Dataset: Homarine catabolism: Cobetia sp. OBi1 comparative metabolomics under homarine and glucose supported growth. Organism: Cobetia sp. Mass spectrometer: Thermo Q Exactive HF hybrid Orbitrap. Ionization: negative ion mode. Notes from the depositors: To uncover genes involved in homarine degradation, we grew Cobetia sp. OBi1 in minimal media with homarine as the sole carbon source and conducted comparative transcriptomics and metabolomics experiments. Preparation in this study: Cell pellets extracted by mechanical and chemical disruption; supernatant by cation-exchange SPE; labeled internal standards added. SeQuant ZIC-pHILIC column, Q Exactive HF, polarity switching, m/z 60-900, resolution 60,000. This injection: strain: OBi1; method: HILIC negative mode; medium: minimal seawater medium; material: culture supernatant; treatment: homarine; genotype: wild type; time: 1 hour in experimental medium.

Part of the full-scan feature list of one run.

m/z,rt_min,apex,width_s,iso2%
186.988,13.25,1.6e5,10,-
111.019,13.25,7.7e4,59,-
100.490,13.27,2.4e5,6,-
473.283,13.27,6.0e4,8,-
102.055,13.28,1.1e5,54,-
146.035,13.28,6.7e4,7,-
96.969,13.30,1.9e5,62,-
157.012,13.31,1.2e5,33,-
262.961,13.31,1.0e5,16,-
461.034,13.33,2.6e5,9,-
215.997,13.33,1.3e5,12,-
212.017,13.33,9.2e4,13,-
172.007,13.33,7.5e4,7,-
158.975,13.34,1.8e5,11,-
156.996,13.34,1.3e5,16,-
375.954,13.34,1.0e5,11,-
93.034,13.36,3.0e5,43,-
220.976,13.36,3.0e5,9,-
452.930,13.36,2.7e5,11,-
100.986,13.36,2.6e5,13,-
181.328,13.36,2.3e5,19,-
218.960,13.36,1.1e5,7,-
298.957,13.36,1.1e5,8,-
402.981,13.36,9.5e4,7,-
338.950,13.36,8.1e4,10,-
222.968,13.38,3.5e5,17,-
107.986,13.38,2.9e5,13,-
79.956,13.38,2.6e5,13,-
280.959,13.38,2.3e5,11,-
256.944,13.38,8.8e4,17,-
240.966,13.39,2.8e5,17,-
216.981,13.41,3.0e5,14,-
95.013,13.41,1.9e5,13,-
285.965,13.41,9.2e4,17,-
181.662,13.41,8.5e4,8,-
61.009,13.41,7.3e4,8,-
123.928,13.41,5.2e4,11,-
227.122,13.42,1.3e5,25,-
168.981,13.42,9.1e4,11,-
134.072,13.44,6.3e4,7,-
75.008,13.45,3.2e5,222,-
272.497,13.45,5.3e4,7,-
111.019,13.47,1.1e5,6,-
146.072,13.47,1.1e5,20,-
96.056,13.47,1.0e5,20,-
120.056,13.48,4.3e5,4,-
171.067,13.48,4.0e5,4,-
134.035,13.48,3.8e5,4,-
122.035,13.48,3.7e5,4,-
105.045,13.48,3.6e5,4,-
121.051,13.48,3.6e5,4,-
130.040,13.48,3.6e5,4,-
157.051,13.48,3.1e5,4,-
133.051,13.48,3.1e5,4,-
159.067,13.48,3.0e5,4,-
123.056,13.48,3.0e5,5,-
189.078,13.48,2.6e5,6,-
186.078,13.48,2.5e5,6,-
147.067,13.48,2.5e5,5,-
162.067,13.48,2.3e5,7,-
66.009,13.48,2.3e5,7,-
175.062,13.48,2.2e5,7,-
124.051,13.48,2.1e5,7,-
95.024,13.48,2.0e5,5,-
97.040,13.48,2.0e5,5,-
90.009,13.48,2.0e5,6,-
198.078,13.48,1.8e5,7,-
160.051,13.48,1.8e5,3,-
172.062,13.48,1.8e5,6,-
177.078,13.48,1.7e5,5,-
121.040,13.48,1.7e5,6,-
149.046,13.48,1.6e5,19,-
190.073,13.48,1.5e5,3,-
144.056,13.48,1.4e5,10,-
202.073,13.48,1.4e5,6,-
161.046,13.48,1.4e5,8,-
187.062,13.48,1.3e5,6,-
173.083,13.48,1.2e5,33,-
146.035,13.48,1.1e5,6,-
61.027,13.48,9.2e4,20,-
152.046,13.48,7.4e4,8,-
63.961,13.48,6.3e4,35,-
174.954,13.52,6.7e4,18,-
215.083,13.52,6.0e4,9,-
232.925,13.53,9.7e4,21,-
272.884,13.53,7.7e4,6,-
238.949,13.53,7.5e4,15,-
134.960,13.53,5.3e4,6,-
61.036,13.56,7.4e4,16,-
239.140,13.56,5.7e4,7,-
172.970,13.56,5.6e4,7,-
190.975,13.56,5.4e4,7,-
248.080,13.56,5.4e4,11,-
277.072,13.58,7.0e4,9,-
109.941,13.58,6.5e4,6,-
123.901,13.58,5.4e4,7,-
61.027,13.59,7.3e4,8,-
133.984,13.59,5.9e4,17,-
134.981,13.64,6.8e4,16,-
108.019,13.67,1.1e5,12,-
